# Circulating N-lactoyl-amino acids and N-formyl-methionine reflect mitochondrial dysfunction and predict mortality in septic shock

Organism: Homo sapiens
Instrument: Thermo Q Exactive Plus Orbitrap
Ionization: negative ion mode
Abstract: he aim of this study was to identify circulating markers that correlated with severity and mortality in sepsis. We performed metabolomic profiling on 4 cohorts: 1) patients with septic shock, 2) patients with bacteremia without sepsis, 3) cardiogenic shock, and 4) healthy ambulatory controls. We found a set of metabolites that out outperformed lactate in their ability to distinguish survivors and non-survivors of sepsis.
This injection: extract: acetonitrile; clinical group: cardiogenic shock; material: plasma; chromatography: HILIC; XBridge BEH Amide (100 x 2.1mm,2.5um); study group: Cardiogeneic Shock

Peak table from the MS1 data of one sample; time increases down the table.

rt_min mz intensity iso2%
4.96 255.087 4.2e5 -
4.96 185.057 1.7e5 -
4.96 142.997 3.5e4 -
4.98 102.056 6.6e5 -
4.98 124.002 3.2e5 -
4.98 334.081 2.1e5 -
4.98 181.966 1.5e5 -
4.98 278.981 2.7e4 -
5.00 206.010 6.4e5 -
5.00 293.069 2.5e5 -
5.00 210.038 2.1e5 -
5.00 287.161 2.1e5 -
5.00 116.972 2.0e5 -
5.00 288.014 1.5e5 -
5.00 397.116 1.0e5 -
5.00 123.056 7.0e4 -
5.00 192.029 5.2e4 -
5.02 245.043 7.1e5 -
5.02 128.072 6.5e5 -
5.02 261.028 5.0e5 -
5.02 264.035 3.3e5 -
5.02 160.061 2.7e5 -
5.02 247.040 2.5e5 -
5.02 209.067 2.0e5 -
5.02 326.109 1.8e5 -
5.02 355.145 1.6e5 -
5.02 193.017 1.4e5 -
5.02 929.886 1.1e5 -
5.02 72.009 9.5e4 -
5.04 192.033 8.7e5 -
5.04 360.097 6.6e5 -
5.04 223.020 6.3e5 -
5.04 173.057 5.9e5 -
5.04 291.103 5.8e5 -
5.04 248.072 5.0e5 -
5.04 125.007 4.6e5 -
5.04 349.125 4.1e5 -
5.04 302.091 3.6e5 -
5.04 326.146 3.3e5 -
5.04 372.097 3.2e5 -
5.04 142.051 2.8e5 -
5.04 359.177 2.7e5 -
5.04 292.140 2.5e5 -
5.04 125.004 2.2e5 -
5.04 306.086 1.9e5 -
5.04 313.115 1.8e5 -
5.04 332.166 1.5e5 -
5.04 203.068 1.4e5 -
5.04 340.071 1.3e5 -
5.04 309.087 1.2e5 -
5.04 246.981 1.1e5 -
5.04 112.040 1.1e5 -
5.04 263.012 1.0e5 -
5.04 154.087 8.8e4 -
5.04 152.002 7.0e4 -
5.06 187.072 6.0e5 -
5.06 299.136 5.4e5 -
5.06 219.045 5.2e5 -
5.06 353.156 4.9e5 -
5.06 122.028 4.9e5 -
5.06 366.150 4.8e5 -
5.06 210.088 4.5e5 -
5.06 296.135 3.7e5 -
5.06 305.023 2.6e5 -
5.06 202.072 2.3e5 -
5.06 215.047 2.1e5 -
5.06 356.102 1.7e5 -
5.06 93.010 1.4e5 -
5.06 378.117 1.4e5 -
5.06 108.030 1.3e5 -
5.06 157.123 1.0e5 -
5.06 199.007 8.0e4 -
5.08 222.047 6.2e5 -
5.08 132.066 5.6e5 -
5.08 264.072 2.7e5 -
5.08 178.975 2.7e5 -
5.08 161.037 2.0e5 -
5.08 161.052 1.8e5 -
5.08 369.121 1.7e5 -
5.08 201.088 1.2e5 -
5.08 180.370 1.1e5 -
5.08 179.074 1.1e5 -
5.08 255.072 1.1e5 -
5.08 298.160 7.1e4 -
5.10 101.061 8.3e5 -
5.10 543.281 6.8e5 -
5.10 259.013 6.1e5 -
5.10 321.080 4.2e5 -
5.10 364.161 4.2e5 -
5.10 241.093 4.1e5 -
5.10 81.035 3.3e5 -
5.10 176.038 3.2e5 -
5.10 179.069 3.1e5 -
5.10 201.113 2.4e5 -
5.10 327.100 2.4e5 -
5.10 199.098 2.3e5 -
5.10 88.004 2.1e5 -
5.10 370.181 2.1e5 -
5.10 293.176 1.6e5 -
5.10 178.048 1.5e5 -
5.10 185.089 1.3e5 -
5.10 128.010 9.9e4 -
5.10 343.062 9.7e4 -
5.12 404.707 8.7e5 -
5.12 163.025 6.1e5 -
5.12 145.062 5.1e5 -
5.12 179.136 4.6e5 -
5.12 129.019 4.0e5 -
5.12 133.051 3.7e5 -
5.12 135.048 3.0e5 -
5.12 89.053 3.0e5 -
5.12 119.030 2.5e5 -
5.12 247.101 2.3e5 -
5.12 130.051 2.0e5 -
5.12 179.029 2.0e5 -
5.12 185.160 1.9e5 -
5.12 111.009 1.8e5 -
5.12 318.113 1.8e5 -
5.12 92.064 1.6e5 -
5.12 86.025 1.6e5 -
5.12 71.034 1.4e5 -
5.12 243.048 1.3e5 -
5.12 178.072 1.2e5 -
5.12 114.992 1.1e5 -
5.12 226.065 1.1e5 -
5.12 119.078 1.1e5 -
5.14 494.739 7.2e5 -
5.14 305.118 5.3e5 -
5.14 261.059 4.7e5 -
5.14 200.953 4.2e5 -
5.14 185.067 4.2e5 -
5.14 325.125 4.0e5 -
5.14 185.084 3.8e5 -
5.14 624.338 2.7e5 -
5.14 84.009 2.1e5 -
5.14 497.749 1.7e5 -
5.14 96.009 1.5e5 -
5.14 159.030 1.3e5 -
5.14 554.192 1.0e5 -
5.14 267.072 9.0e4 -
5.16 272.098 6.0e5 -
5.16 311.110 3.8e5 -
5.16 401.075 3.8e5 -
5.16 342.123 3.3e5 -
5.16 237.091 3.1e5 -
5.16 201.038 2.8e5 -
5.16 339.141 2.3e5 -
5.16 348.142 1.9e5 -
5.16 552.192 1.7e5 -
5.16 86.970 1.6e5 -
5.16 546.172 1.5e5 -
5.16 99.020 1.3e5 -
5.16 214.927 1.2e5 -
5.16 107.042 1.2e5 -
5.16 156.066 1.1e5 -
5.16 143.021 9.6e4 -
5.18 112.017 8.2e5 -
5.18 159.077 7.1e5 -
5.18 192.045 5.5e5 -
5.18 231.082 5.1e5 -
5.18 94.039 4.7e5 -
5.18 171.066 4.0e5 -
5.18 156.027 4.0e5 -
5.18 378.150 3.9e5 -
5.18 316.117 3.1e5 -
5.18 278.118 2.8e5 -
5.18 276.799 2.5e5 -
5.18 202.120 2.5e5 -
5.18 169.070 2.5e5 -
5.18 186.077 2.3e5 -
5.18 153.059 2.1e5 -
5.18 207.051 1.9e5 -
5.18 303.112 1.9e5 -
5.18 88.040 1.8e5 -
5.18 191.056 1.7e5 -
5.18 76.028 1.6e5 -
5.18 223.058 1.6e5 -
5.18 381.101 1.5e5 -
5.18 128.005 1.5e5 -
5.18 210.071 1.4e5 -
5.18 91.059 1.3e5 -
5.18 109.041 1.2e5 -
5.18 177.757 9.3e4 -
5.20 148.052 8.5e5 -
5.20 122.045 8.1e5 -
5.20 364.136 7.6e5 -
5.20 117.019 7.5e5 -
5.20 76.040 7.5e5 -
5.20 91.004 7.3e5 -
5.20 99.045 7.0e5 -
5.20 102.046 6.7e5 -
5.20 107.035 5.6e5 -
5.20 77.016 4.1e5 -
5.20 117.033 4.0e5 -
5.20 127.001 3.9e5 -
5.20 409.695 3.7e5 -
5.20 110.045 3.5e5 -
5.20 120.057 3.4e5 -
5.20 407.096 3.3e5 -
5.20 227.079 3.0e5 -
